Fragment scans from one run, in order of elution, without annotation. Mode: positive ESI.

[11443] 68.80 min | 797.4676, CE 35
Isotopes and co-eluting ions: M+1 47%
247.1750  128
339.0686  177
351.2060  149
365.2578  172
383.1688  174
405.4161  803
423.3419  4534
441.2876  6001
458.2584  136
581.3249  2191
599.3144  10000
600.0854  126
616.5190  206
617.1742  1835
634.9917  281

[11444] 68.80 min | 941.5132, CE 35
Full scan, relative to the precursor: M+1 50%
321.1353  1091
439.2234  3582
597.7482  2783
615.2714  10000
795.7113  2089

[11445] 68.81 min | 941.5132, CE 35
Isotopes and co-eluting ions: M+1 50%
614.8063  1312
624.5810  2126
657.8171  1432
765.7144  4236
778.1230  1344
796.1204  10000
910.3954  5850

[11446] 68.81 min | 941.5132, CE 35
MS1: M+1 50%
441.4059  6592
598.2477  10000
739.8171  5332
762.4232  7075
780.5031  7124

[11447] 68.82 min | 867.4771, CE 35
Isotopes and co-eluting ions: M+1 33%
423.4441  3591
510.4800  3345
549.9852  579
581.2900  10000
632.3951  773
669.4888  1599
675.9644  915
848.6391  2142

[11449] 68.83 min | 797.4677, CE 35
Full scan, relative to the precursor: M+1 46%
247.2499  169
320.7412  156
351.2385  172
365.3246  272
383.3753  112
405.4075  631
411.4949  101
423.3284  3821
441.2812  5425
458.7319  180
581.3571  1750
599.2899  10000
616.4875  296
617.0894  1532
635.0621  215

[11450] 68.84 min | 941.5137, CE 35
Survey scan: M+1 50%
339.1140  2328
439.5381  1984
473.7802  7739
603.4195  5903
614.9438  4736
615.9113  2610
633.1037  9761
690.2887  2465
778.7969  3354
852.6693  1798
860.0327  1886
872.8053  3989
882.9529  10000
923.2059  2808

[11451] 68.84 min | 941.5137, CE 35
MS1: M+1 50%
440.3253  1299
469.0759  1644
585.1350  2444
694.1904  2102
780.4153  1654
796.2711  1416
924.7497  10000

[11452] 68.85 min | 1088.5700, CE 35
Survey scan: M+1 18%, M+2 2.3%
694.6202  3174
853.7933  1718
989.8574  2456
1070.6152  10000

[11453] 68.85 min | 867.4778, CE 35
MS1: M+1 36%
596.1810  4351
620.9407  3223
809.3176  5459
830.7969  10000

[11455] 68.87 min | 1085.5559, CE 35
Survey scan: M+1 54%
664.4677  10000
737.1778  2905
857.1163  5762
893.7953  2566
953.5511  2937
1066.3225  3789

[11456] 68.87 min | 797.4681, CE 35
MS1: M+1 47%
242.2719  222
254.3108  163
257.7891  165
340.0532  160
380.4211  261
383.2278  426
405.4412  155
406.2998  179
407.4811  356
411.1617  174
423.2548  1929
424.3013  2473
425.4520  3508
441.3610  2495
442.4416  2651
443.3977  3118
581.1627  301
582.3904  351
583.4215  1738
599.3380  1947
600.3453  4785
601.3913  10000
617.3898  448
618.2997  503
619.2221  2291
622.0664  176
636.4052  150
637.1564  253

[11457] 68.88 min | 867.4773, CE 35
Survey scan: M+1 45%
485.3337  3179
581.2425  10000
848.5001  8867

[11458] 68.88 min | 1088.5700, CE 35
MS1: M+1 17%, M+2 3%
658.2352  3867
1029.9792  8184
1051.8282  10000

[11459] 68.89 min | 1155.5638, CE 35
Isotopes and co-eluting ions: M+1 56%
587.1649  3635
689.3074  6982
841.8176  10000
852.2173  7739
853.3013  6108
972.8651  2815
979.5004  5620

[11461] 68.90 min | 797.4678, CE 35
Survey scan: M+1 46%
247.1971  164
261.2042  102
339.0183  124
351.3004  221
365.2921  349
383.3321  140
405.4770  714
411.4561  104
423.3358  4458
441.3793  5713
581.4699  2202
599.2723  10000
617.0761  1873
634.8777  197
779.1596  107

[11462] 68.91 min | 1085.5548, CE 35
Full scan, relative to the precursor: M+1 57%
482.8741  6914
555.4470  2047
581.5477  8809
592.2375  3901
743.5023  4067
835.5200  10000
853.3745  5088
872.3536  1691
1059.4675  6006

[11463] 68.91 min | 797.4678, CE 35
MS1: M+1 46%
229.2047  157
236.0366  235
247.1911  156
325.1629  160
339.2346  177
351.9732  161
365.2109  381
405.3010  1004
406.4744  437
407.1171  210
423.4696  2108
424.3250  2185
425.4110  3218
441.3317  3687
442.3972  3167
443.3790  4622
546.5893  235
581.7137  289
582.6594  834
583.4798  2062
599.3040  2402
600.4000  3127
601.4471  10000
617.3924  537
618.4853  1483
619.1529  1224
637.0075  247
781.3525  479

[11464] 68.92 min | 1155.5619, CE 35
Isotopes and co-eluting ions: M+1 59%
484.4369  2448
696.9424  919
852.2024  622
855.4260  2209
861.4724  469
975.1594  1216
1046.4243  938
1080.5137  4285
1107.8220  10000

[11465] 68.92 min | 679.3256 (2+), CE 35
352.5281  1495
458.4930  1396
492.2587  1180
582.2168  860
587.9403  2454
619.5485  1816
629.7818  660
643.3622  1083
660.5286  1187
661.4106  10000
662.5774  508
669.9406  441
922.3609  1403
987.5652  811
1068.5641  1593
1069.3054  1177
1211.4159  989

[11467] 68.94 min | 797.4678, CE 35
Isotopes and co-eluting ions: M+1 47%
338.8403  140
351.2291  118
365.3464  300
383.3430  250
405.4454  637
411.4003  124
423.4186  4814
441.2910  6035
458.4885  101
580.8679  320
581.4857  2085
599.3160  10000
617.0102  1498
635.0539  193

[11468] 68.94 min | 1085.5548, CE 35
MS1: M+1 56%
423.5164  10000
507.5686  9531
1006.4802  5337

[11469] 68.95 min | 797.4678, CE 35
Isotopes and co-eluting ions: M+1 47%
247.1557  439
272.1296  168
275.3357  158
325.0367  177
329.1954  210
367.4330  293
385.2830  609
406.6508  324
407.4498  797
413.4498  202
423.3322  2727
424.3516  1914
425.3649  3013
441.3023  3408
442.2877  2974
443.3767  3459
559.7787  439
581.3086  354
582.7946  583
583.5093  2380
599.3477  1923
600.2303  4519
601.3115  10000
617.6861  376
618.9965  2200
636.9324  378
637.5522  202
779.3108  178

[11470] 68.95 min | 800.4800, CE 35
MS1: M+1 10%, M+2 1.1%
320.6783  588
323.9785  1265
366.8931  589
380.0842  944
385.4041  724
393.9986  666
407.7178  1272
423.4197  2020
424.5209  6387
426.1693  2104
441.3406  2271
442.3987  4253
443.5120  2507
444.3207  2832
548.3408  761
573.5814  606
582.2360  549
583.7193  1857
584.4548  1381
600.3558  2216
601.1396  2959
601.7617  3516
602.4127  10000
618.4741  734
619.8992  2734
637.0604  521
710.6140  685
782.6355  770

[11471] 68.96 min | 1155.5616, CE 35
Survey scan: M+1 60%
817.4904  6514
979.5331  10000
1111.6115  8452

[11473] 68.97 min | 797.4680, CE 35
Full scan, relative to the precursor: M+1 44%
247.2851  137
320.9135  113
351.1630  217
365.2085  179
383.3201  260
405.2880  738
411.3757  178
423.3407  4065
440.7765  435
441.4102  5220
458.7873  142
563.5734  130
581.3585  2139
598.8113  908
599.4156  10000
616.4893  317
617.2275  1233
635.0363  346

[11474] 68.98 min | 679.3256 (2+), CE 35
254.9587  5332
276.6903  3225
307.1758  4563
343.9135  7695
381.2584  3579
427.6830  1970
461.5676  3879
487.2646  3247
548.9604  4265
575.5265  2915
579.8351  5298
605.9502  3752
629.4440  3020
643.6862  5054
647.0961  10000
659.2907  2908
660.9451  7349
662.8799  3630
774.4980  7124
827.8462  2411
873.1299  5288
923.4316  8013
979.5623  3367
1048.8879  2825
1069.1564  8296
1117.7560  3958
1193.4167  3574
1209.7893  4177

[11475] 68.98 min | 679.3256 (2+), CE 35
288.9483  2369
405.6716  576
428.0576  538
511.4749  346
515.9791  1428
517.4167  507
518.1046  623
550.1194  378
555.2087  509
566.7953  727
573.4767  658
588.9372  471
597.1678  1052
605.8834  2241
606.5533  746
621.9820  616
633.6801  529
635.2817  401
662.6321  952
725.1644  394
743.0123  345
793.4720  983
872.7283  555
873.3320  565
923.1438  1791
1049.0129  649
1068.4680  3389
1069.1367  10000

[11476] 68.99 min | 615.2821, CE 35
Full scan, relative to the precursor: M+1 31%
490.2820  170
583.2995  10000

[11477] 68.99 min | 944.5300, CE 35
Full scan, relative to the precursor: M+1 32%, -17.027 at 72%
582.9904  7686
600.2525  2091
606.6281  1836
706.1667  3342
782.6270  5361
852.5912  10000
908.0213  5596
915.1285  5718

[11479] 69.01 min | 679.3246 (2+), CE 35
255.2935  3513
435.4734  5347
531.1710  7437
647.1466  2109
923.0720  7397
1068.4751  10000
1069.2205  4507

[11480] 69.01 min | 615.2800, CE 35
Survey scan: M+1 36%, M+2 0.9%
490.3030  104
583.2249  10000

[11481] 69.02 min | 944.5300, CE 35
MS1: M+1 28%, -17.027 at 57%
442.4783  10000
599.7711  1552
623.4621  1919
797.4338  5649
798.4589  4856
852.1743  2922
930.7606  1770

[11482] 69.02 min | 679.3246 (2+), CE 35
229.2145  1086
267.1017  535
273.2245  539
289.0306  3850
428.0480  862
461.9462  586
499.8062  865
509.6990  718
515.9120  871
548.5362  883
567.0183  517
588.3852  2578
606.3891  424
607.6273  1112
647.1237  1122
659.3221  648
661.3531  2053
662.1842  1459
681.2146  560
724.5603  1096
752.8761  1360
856.0909  728
873.2953  1652
906.9697  3286
931.3098  375
1000.7947  493
1048.6074  3440
1069.1499  10000

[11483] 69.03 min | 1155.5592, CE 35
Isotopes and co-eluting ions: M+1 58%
854.2506  10000
917.8505  5249
963.6172  5552
966.8107  8335
1055.6362  2815

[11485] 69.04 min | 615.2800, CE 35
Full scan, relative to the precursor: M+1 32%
583.2463  10000

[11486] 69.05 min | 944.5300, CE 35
379.1983  1066
441.1684  2676
600.4838  1396
710.1064  10000

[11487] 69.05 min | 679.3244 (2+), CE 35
232.1636  569
255.9520  304
257.1476  664
288.7031  2101
415.3060  287
422.8768  696
428.2900  1461
480.5330  698
521.1638  783
542.4498  833
561.6039  370
591.8035  696
596.9847  2930
606.0429  4148
607.0375  636
610.9854  1078
643.6141  1158
662.0312  3760
729.3807  2379
743.1092  2338
893.8293  435
910.2542  1160
922.9891  1704
924.6445  1464
1013.2125  565
1049.4956  338
1069.1079  10000
1210.2769  1549

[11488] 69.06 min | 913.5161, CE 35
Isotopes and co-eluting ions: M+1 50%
334.3448  6277
653.0806  7813
676.0002  10000
695.5499  7235
703.9116  6855
895.8845  8395

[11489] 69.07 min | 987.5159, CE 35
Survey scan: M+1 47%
367.4308  1779
452.7110  10000
453.3967  1322
661.2086  790
808.8959  1270
819.3756  984
824.9149  2268
841.2532  4138
871.1277  1191
927.8627  889
963.6877  1185
964.3538  1284
969.3171  3596
970.0386  2791

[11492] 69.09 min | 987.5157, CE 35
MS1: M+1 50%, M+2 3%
435.6658  2333
583.4686  9927
611.2135  5527
679.2542  9468
690.7180  10000
695.4130  4653
738.2120  6128
760.9793  2344
941.4109  6401
955.4922  2761
969.7327  6509

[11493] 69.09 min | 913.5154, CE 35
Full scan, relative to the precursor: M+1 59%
426.9561  1824
463.0731  5371
616.7860  1697
635.2607  2786
754.4498  6724
770.4937  6133
823.3537  10000
837.3807  3611
895.2722  1541
896.7631  2446

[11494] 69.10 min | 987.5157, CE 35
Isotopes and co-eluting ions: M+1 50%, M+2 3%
453.3165  3130
535.1851  1345
821.1320  3860
842.4099  10000
883.4683  2046
969.4756  2974
970.6360  8906

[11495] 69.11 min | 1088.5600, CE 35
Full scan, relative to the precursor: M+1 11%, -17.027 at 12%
444.0083  6499
800.9758  6963
941.5977  2793
944.6508  5771
959.4551  10000
997.3451  9399

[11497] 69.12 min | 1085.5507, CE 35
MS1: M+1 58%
729.9654  5312
783.9858  3186
875.7512  3298
945.5599  6626
951.4658  9648
965.6492  10000
968.2682  8794

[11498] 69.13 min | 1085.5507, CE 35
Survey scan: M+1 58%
575.0618  2620
642.8759  9902
699.4270  10000
829.4595  6377
845.4916  9868
1025.6958  3965
1051.4451  4360
1068.0862  6045

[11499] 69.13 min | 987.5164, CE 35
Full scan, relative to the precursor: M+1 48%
435.4552  4375
466.8939  4968
685.0616  5063
699.6060  3823
840.6616  10000
975.0437  6792

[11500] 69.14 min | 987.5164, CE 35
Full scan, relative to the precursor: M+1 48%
612.3126  2018
820.5979  3789
838.3972  4883
841.4084  2891
852.1588  1996
899.4595  10000
904.2689  4182
969.5605  1958

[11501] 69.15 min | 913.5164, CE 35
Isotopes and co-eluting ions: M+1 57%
566.5750  2825
589.9616  1009
621.6678  853
823.2108  1895
877.3968  5820
884.3935  2861
896.4176  1826
897.5422  7749
902.8591  10000

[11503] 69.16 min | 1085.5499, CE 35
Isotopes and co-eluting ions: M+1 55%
924.3411  7324
990.7573  10000
1048.5924  3206
1068.5612  2321

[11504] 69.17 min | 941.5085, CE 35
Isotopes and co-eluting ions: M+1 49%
307.1143  2881
423.0727  4783
440.2812  10000
476.9679  9946
541.3838  4768
557.6353  6079
616.4268  3989
617.1539  8604
634.2698  2610
781.7806  8892
793.3586  9136
797.4263  8428
857.7330  4475

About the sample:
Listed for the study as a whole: food metagenome, blank sample
Acquired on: LTQ-FT (Thermo Fisher Scientific)
Sample: organism: food metagenome; food: Tofu
Dataset: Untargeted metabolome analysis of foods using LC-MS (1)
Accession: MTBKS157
